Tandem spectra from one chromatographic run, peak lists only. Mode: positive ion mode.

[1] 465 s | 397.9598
mz | Relative intensity
---: | ---:
70.060 | 100
389.212 | 100

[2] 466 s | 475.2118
mz | Relative intensity
---: | ---:
70.060 | 50
116.066 | 50
172.062 | 50
175.128 | 100
269.137 | 50
287.133 | 50
304.146 | 100
304.173 | 100
348.143 | 50
360.207 | 50
458.203 | 50

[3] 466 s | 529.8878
mz | Relative intensity
---: | ---:
212.044 | 100
376.897 | 100

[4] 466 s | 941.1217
mz | Relative intensity
---: | ---:
112.052 | 8
555.128 | 8
612.043 | 8
612.088 | 8
788.076 | 8
806.091 | 8
830.037 | 8
830.114 | 23
830.142 | 8
941.130 | 100

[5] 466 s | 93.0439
mz | Relative intensity
---: | ---:
66.037 | 100

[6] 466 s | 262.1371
mz | Relative intensity
---: | ---:
71.070 | 6
84.080 | 39
86.095 | 63
97.031 | 15
129.099 | 12
130.086 | 12
158.947 | 6
158.958 | 9
166.948 | 6
166.965 | 6
182.078 | 6
182.099 | 6
184.967 | 100
202.978 | 9
244.035 | 6
244.048 | 6

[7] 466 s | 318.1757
mz | Relative intensity
---: | ---:
70.062 | 100
83.057 | 33
84.043 | 67
84.084 | 67
86.091 | 33
95.055 | 33
112.081 | 33
112.093 | 67
122.068 | 33
130.088 | 67
146.983 | 67
172.100 | 67
172.110 | 33
189.124 | 33
189.155 | 33
190.090 | 33
203.148 | 33
239.106 | 33
241.126 | 33
242.107 | 67
255.139 | 33
255.152 | 33
273.140 | 33
300.203 | 33

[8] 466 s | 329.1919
mz | Relative intensity
---: | ---:
45.035 | 8
70.063 | 32
84.058 | 40
98.976 | 16
98.984 | 24
107.055 | 8
109.073 | 8
114.054 | 8
116.064 | 8
119.063 | 8
123.083 | 16
128.012 | 8
134.068 | 16
136.089 | 40
151.092 | 40
152.083 | 16
175.113 | 8
180.070 | 16
180.077 | 24
185.034 | 16
197.105 | 100
213.033 | 8
215.102 | 8
231.037 | 8
244.162 | 8
255.141 | 16

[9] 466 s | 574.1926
mz | Relative intensity
---: | ---:
70.060 | 100
70.064 | 100
155.087 | 50
234.027 | 50
455.115 | 50
473.130 | 100
473.158 | 50
512.188 | 50
522.943 | 50
556.184 | 50

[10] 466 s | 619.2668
mz | Relative intensity
---: | ---:
70.066 | 100
155.082 | 33
326.109 | 33
346.009 | 33
346.033 | 33
391.191 | 33
583.779 | 33
601.292 | 33
610.295 | 33

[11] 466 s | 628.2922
mz | Relative intensity
---: | ---:
70.063 | 12
133.053 | 12
133.081 | 12
169.087 | 12
177.121 | 12
231.033 | 12
269.153 | 12
297.155 | 75
304.989 | 12
321.076 | 12
332.128 | 12
332.143 | 36
332.156 | 12
332.176 | 24
346.007 | 12
460.184 | 12
465.968 | 12
481.219 | 12
482.002 | 12
499.097 | 24
499.147 | 24
553.096 | 12
611.225 | 12
611.271 | 12
619.294 | 12
628.286 | 100

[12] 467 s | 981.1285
mz | Relative intensity
---: | ---:
136.057 | 2
152.050 | 4
152.055 | 4
348.051 | 1
348.080 | 1
444.082 | 4
444.118 | 2
636.073 | 4
636.094 | 2
636.144 | 1
652.060 | 6
652.085 | 8
652.128 | 2
695.042 | 1
812.050 | 2
812.074 | 2
828.094 | 2
830.076 | 9
846.076 | 7
846.121 | 5
846.166 | 1
963.081 | 2
963.129 | 5
963.160 | 2
963.190 | 1
978.027 | 1
978.066 | 1
981.123 | 100

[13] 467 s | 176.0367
mz | Relative intensity
---: | ---:
44.975 | 20
60.055 | 20
67.042 | 20
68.047 | 40
70.068 | 60
71.067 | 40
74.008 | 40
85.007 | 40
99.011 | 20
100.024 | 100
102.036 | 40
102.041 | 40
112.019 | 100
130.024 | 20

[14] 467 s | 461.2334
mz | Relative intensity
---: | ---:
84.079 | 50
101.105 | 25
129.059 | 25
129.097 | 75
130.080 | 50
130.092 | 75
147.111 | 75
155.082 | 25
167.077 | 25
172.104 | 50
200.131 | 25
201.110 | 25
218.159 | 100
223.066 | 50
226.071 | 25
244.090 | 75
268.056 | 25
287.128 | 25
297.148 | 25
315.129 | 75
333.171 | 50
341.066 | 25
376.051 | 25
390.169 | 25
390.194 | 75
443.215 | 25

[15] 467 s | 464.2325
mz | Relative intensity
---: | ---:
70.060 | 5
84.047 | 10
84.079 | 10
101.105 | 5
126.050 | 27
126.061 | 40
129.101 | 24
129.110 | 10
136.046 | 5
144.056 | 5
147.118 | 10
168.060 | 5
186.068 | 5
186.083 | 5
204.080 | 10
204.095 | 10
209.095 | 14
216.018 | 14
226.121 | 31
234.022 | 5
243.138 | 14
244.125 | 24
261.158 | 100
309.143 | 10
343.010 | 10
344.198 | 10
410.182 | 10
464.226 | 19

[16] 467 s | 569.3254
mz | Relative intensity
---: | ---:
70.065 | 28
129.099 | 6
147.109 | 8
147.120 | 3
169.125 | 6
197.121 | 6
213.124 | 3
215.131 | 3
227.099 | 11
227.118 | 3
246.167 | 3
298.154 | 3
304.123 | 6
324.145 | 6
325.209 | 3
325.221 | 3
343.231 | 68
370.865 | 6
395.209 | 6
423.205 | 6
423.228 | 8
468.222 | 8
533.318 | 6
551.303 | 6
555.789 | 14
556.283 | 11
556.310 | 6
569.331 | 100

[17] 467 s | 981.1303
mz | Relative intensity
---: | ---:
136.053 | 6
152.050 | 12
152.057 | 6
343.231 | 6
346.054 | 12
444.076 | 6
444.109 | 12
569.324 | 6
636.041 | 18
636.073 | 30
652.039 | 12
652.075 | 12
716.052 | 12
716.086 | 18
812.054 | 6
830.064 | 100
830.154 | 24
846.043 | 18
846.101 | 24
846.125 | 6
963.055 | 6
963.103 | 18
963.156 | 18
963.195 | 12
978.053 | 6

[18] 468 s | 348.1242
mz | Relative intensity
---: | ---:
97.028 | 4
136.061 | 100

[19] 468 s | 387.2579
mz | Relative intensity
---: | ---:
60.059 | 10
70.059 | 5
70.067 | 19
84.078 | 10
97.028 | 14
104.104 | 10
113.038 | 24
116.063 | 14
136.062 | 14
157.106 | 14
158.103 | 10
163.048 | 14
175.122 | 27
176.992 | 41
183.141 | 10
197.164 | 100
225.150 | 10
225.165 | 10
243.173 | 14
254.159 | 10
255.103 | 10
255.134 | 10
272.142 | 10
272.170 | 26
289.024 | 29
307.020 | 10
307.034 | 10
387.263 | 48

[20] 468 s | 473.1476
mz | Relative intensity
---: | ---:
70.062 | 1
110.067 | 1
123.055 | 7
129.105 | 1
142.941 | 1
143.029 | 3
156.020 | 1
213.046 | 1
220.062 | 1
222.914 | 3
225.081 | 1
225.102 | 1
226.068 | 10
238.094 | 3
243.105 | 10
253.040 | 5
253.076 | 3
270.080 | 3
304.999 | 3
312.115 | 3
335.103 | 4
340.109 | 3
353.103 | 13
358.119 | 14
455.151 | 5
456.114 | 5
456.129 | 4
473.152 | 100

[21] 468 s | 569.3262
mz | Relative intensity
---: | ---:
70.067 | 7
129.097 | 5
147.109 | 5
147.116 | 10
157.131 | 5
169.094 | 2
169.118 | 2
197.123 | 5
197.139 | 2
201.104 | 2
215.139 | 5
227.101 | 5
227.115 | 5
246.173 | 2
304.141 | 2
324.150 | 5
343.242 | 53
395.232 | 5
423.208 | 7
472.275 | 5
477.235 | 5
551.323 | 7
555.766 | 7
555.793 | 12
556.267 | 5
556.293 | 7
561.276 | 5
569.321 | 100

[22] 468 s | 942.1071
mz | Relative intensity
---: | ---:
136.058 | 8
289.024 | 3
330.049 | 11
348.062 | 3
386.992 | 3
433.208 | 3
613.023 | 6
613.065 | 11
613.082 | 8
693.006 | 6
730.207 | 6
730.234 | 8
730.264 | 8
730.393 | 3
789.006 | 6
789.034 | 6
789.058 | 11
807.008 | 3
807.056 | 6
838.450 | 3
924.096 | 6
924.165 | 6
942.120 | 100

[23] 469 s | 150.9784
mz | Relative intensity
---: | ---:
43.021 | 50
80.971 | 100

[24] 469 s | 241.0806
mz | Relative intensity
---: | ---:
70.070 | 20
73.022 | 20
74.006 | 40
74.022 | 100
84.042 | 40
84.049 | 20
85.026 | 60
92.022 | 20
93.075 | 20
120.003 | 40
120.015 | 80
122.030 | 60
151.981 | 20
153.994 | 20

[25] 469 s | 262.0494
mz | Relative intensity
---: | ---:
60.079 | 6
71.073 | 9
84.042 | 6
84.082 | 49
86.092 | 60
88.035 | 6
97.027 | 15
129.101 | 9
130.091 | 9
147.113 | 6
158.942 | 9
166.954 | 6
184.962 | 100
202.970 | 9
202.982 | 12
244.044 | 15

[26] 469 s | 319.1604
mz | Relative intensity
---: | ---:
68.047 | 20
70.066 | 40
84.038 | 40
84.079 | 60
98.060 | 40
98.065 | 20
108.048 | 40
109.020 | 20
109.033 | 20
112.078 | 20
124.039 | 20
126.052 | 80
129.096 | 60
129.109 | 40
130.080 | 20
138.046 | 60
138.056 | 40
139.004 | 20
144.078 | 40
150.054 | 60
158.020 | 20
168.067 | 80
168.080 | 20
186.066 | 20
206.012 | 100
206.026 | 40
206.042 | 40
248.027 | 40

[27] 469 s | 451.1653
mz | Relative intensity
---: | ---:
84.044 | 23
87.058 | 11
96.040 | 6
97.027 | 6
126.053 | 100
129.101 | 6
134.039 | 11
136.067 | 6
138.050 | 11
144.059 | 6
150.016 | 6
168.038 | 11
168.056 | 11
168.067 | 11
186.070 | 11
189.049 | 23
196.018 | 17
200.935 | 28
204.081 | 23
213.046 | 17
213.058 | 17
214.034 | 34
216.994 | 11
230.081 | 11
231.057 | 51
231.089 | 11
248.091 | 41
322.024 | 11

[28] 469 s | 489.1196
mz | Relative intensity
---: | ---:
84.077 | 15
184.070 | 31
206.057 | 15
226.085 | 15
238.884 | 15
259.057 | 15
264.025 | 15
264.039 | 31
264.057 | 15
269.010 | 15
374.081 | 15
378.065 | 15
487.587 | 15
489.124 | 100

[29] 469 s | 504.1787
mz | Relative intensity
---: | ---:
70.063 | 100
116.070 | 50
123.055 | 50
136.062 | 100
259.091 | 50
260.081 | 50
289.098 | 100
357.181 | 50
358.103 | 50
358.119 | 50
371.098 | 50
389.129 | 100
389.176 | 100
487.134 | 50
487.152 | 50

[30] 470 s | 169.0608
mz | Relative intensity
---: | ---:
43.018 | 50
62.964 | 9
64.978 | 9
80.973 | 100
94.992 | 9
97.068 | 4
98.986 | 13
104.972 | 31
122.977 | 9
123.053 | 4

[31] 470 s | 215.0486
mz | Relative intensity
---: | ---:
56.049 | 50
70.060 | 50
80.975 | 50
112.014 | 50
125.061 | 100
141.073 | 50
151.047 | 50
169.056 | 50

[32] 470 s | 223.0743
mz | Relative intensity
---: | ---:
56.050 | 6
88.023 | 100
134.024 | 21

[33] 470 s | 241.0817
mz | Relative intensity
---: | ---:
70.063 | 40
74.003 | 60
74.022 | 80
84.042 | 80
84.078 | 20
86.989 | 20
88.017 | 20
88.039 | 20
92.015 | 20
98.969 | 40
98.980 | 40
120.009 | 100
122.022 | 20
130.054 | 20
151.983 | 40

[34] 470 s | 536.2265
mz | Relative intensity
---: | ---:
87.052 | 7
126.050 | 7
136.046 | 7
136.057 | 14
156.141 | 14
162.967 | 7
187.066 | 7
204.088 | 14
204.108 | 14
206.046 | 7
281.034 | 7
281.048 | 7
325.062 | 7
326.220 | 14
333.135 | 14
465.162 | 14
518.197 | 7
536.233 | 100

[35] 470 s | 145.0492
mz | Relative intensity
---: | ---:
62.931 | 100

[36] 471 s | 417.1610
mz | Relative intensity
---: | ---:
70.064 | 67
124.043 | 33
155.080 | 100
157.076 | 33
159.066 | 33
187.068 | 100
187.079 | 67
202.000 | 33
231.050 | 33
245.072 | 33
328.211 | 33

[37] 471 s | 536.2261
mz | Relative intensity
---: | ---:
70.063 | 20
87.062 | 40
126.050 | 40
126.061 | 40
130.044 | 20
156.141 | 20
170.040 | 20
177.988 | 20
186.089 | 20
187.064 | 40
187.072 | 20
204.088 | 100
245.087 | 20
275.980 | 20
281.053 | 40
290.126 | 20
298.100 | 20
333.122 | 20
333.137 | 20
345.126 | 20
416.166 | 20
465.131 | 20
465.165 | 20
465.183 | 20
503.098 | 20

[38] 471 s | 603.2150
mz | Relative intensity
---: | ---:
84.076 | 19
86.100 | 19
120.074 | 19
176.994 | 19
259.095 | 19
327.125 | 100
327.158 | 19
344.130 | 19
439.212 | 19
523.598 | 19
559.299 | 19
585.216 | 19
586.243 | 19
603.212 | 57

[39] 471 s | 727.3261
mz | Relative intensity
---: | ---:
155.082 | 3
302.132 | 6
408.189 | 3
426.187 | 21
426.205 | 16
426.237 | 6
431.162 | 3
709.269 | 3
721.333 | 3
725.055 | 3
727.327 | 100

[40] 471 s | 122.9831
mz | Relative intensity
---: | ---:
78.034 | 67
78.044 | 33
80.047 | 100
106.029 | 33

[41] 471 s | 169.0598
mz | Relative intensity
---: | ---:
43.019 | 55
62.961 | 11
64.980 | 7
80.975 | 100
98.979 | 7
104.969 | 18
122.980 | 7

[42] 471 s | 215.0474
mz | Relative intensity
---: | ---:
95.060 | 33
112.016 | 33
125.071 | 100
141.071 | 33
151.051 | 33
153.069 | 33
169.050 | 67
169.061 | 67

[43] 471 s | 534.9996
mz | Relative intensity
---: | ---:
70.067 | 50
72.080 | 25
145.048 | 25
176.989 | 100
177.043 | 25
230.118 | 25
243.040 | 25
292.977 | 75
292.989 | 25

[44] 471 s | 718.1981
mz | Relative intensity
---: | ---:
136.077 | 33
248.100 | 33
284.190 | 33
428.006 | 33
428.038 | 33
515.259 | 33
534.238 | 33
681.164 | 33
716.154 | 33
718.193 | 100

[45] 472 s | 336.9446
mz | Relative intensity
---: | ---:
70.065 | 50
84.038 | 100
84.046 | 50
84.087 | 50
86.096 | 50
97.028 | 50
108.033 | 50
108.060 | 100
124.936 | 100
124.944 | 50
125.074 | 100
125.090 | 50
130.038 | 50
150.981 | 100
154.072 | 50
187.080 | 50
204.896 | 100
204.915 | 50
256.983 | 50
257.064 | 50

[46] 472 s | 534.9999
mz | Relative intensity
---: | ---:
70.067 | 22
98.982 | 11
99.043 | 11
126.055 | 11
127.032 | 11
145.046 | 11
145.054 | 22
176.992 | 100
241.035 | 11
243.029 | 22
243.040 | 11
292.977 | 22
323.155 | 11

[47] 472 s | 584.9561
mz | Relative intensity
---: | ---:
176.998 | 100
274.978 | 7
292.979 | 40
370.984 | 7

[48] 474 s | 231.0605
mz | Relative intensity
---: | ---:
59.059 | 50
70.060 | 50
70.069 | 100
97.027 | 50
98.027 | 50
98.984 | 50
124.042 | 50
185.053 | 50

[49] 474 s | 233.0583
mz | Relative intensity
---: | ---:
53.036 | 10
56.048 | 10
68.049 | 10
69.030 | 10
70.064 | 10
72.078 | 19
74.003 | 10
81.058 | 10
84.042 | 19
86.001 | 48
96.067 | 10
97.075 | 10
102.038 | 19
102.053 | 19
102.061 | 10
112.023 | 100
112.035 | 19
114.039 | 10
116.011 | 10
118.911 | 10
123.050 | 10
125.069 | 39
132.002 | 10
132.013 | 10
133.092 | 19
140.020 | 10
161.080 | 19
169.054 | 39

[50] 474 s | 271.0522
mz | Relative intensity
---: | ---:
70.066 | 34
83.055 | 17
88.036 | 17
95.059 | 17
110.074 | 100
136.085 | 17

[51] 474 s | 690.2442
mz | Relative intensity
---: | ---:
120.066 | 13
138.051 | 20
163.062 | 13
168.069 | 33
168.076 | 7
186.083 | 20
204.082 | 100
366.128 | 20
366.144 | 27
387.144 | 7
528.110 | 7
528.161 | 7
528.174 | 7
528.216 | 20
654.215 | 7
690.252 | 64

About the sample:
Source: Homo sapiens
Instrument: ABI Sciex 6600 TripleTOF
Strain: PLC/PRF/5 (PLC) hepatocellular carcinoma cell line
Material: Cultured cells
Genotype: circLARP2 knockout
Sample: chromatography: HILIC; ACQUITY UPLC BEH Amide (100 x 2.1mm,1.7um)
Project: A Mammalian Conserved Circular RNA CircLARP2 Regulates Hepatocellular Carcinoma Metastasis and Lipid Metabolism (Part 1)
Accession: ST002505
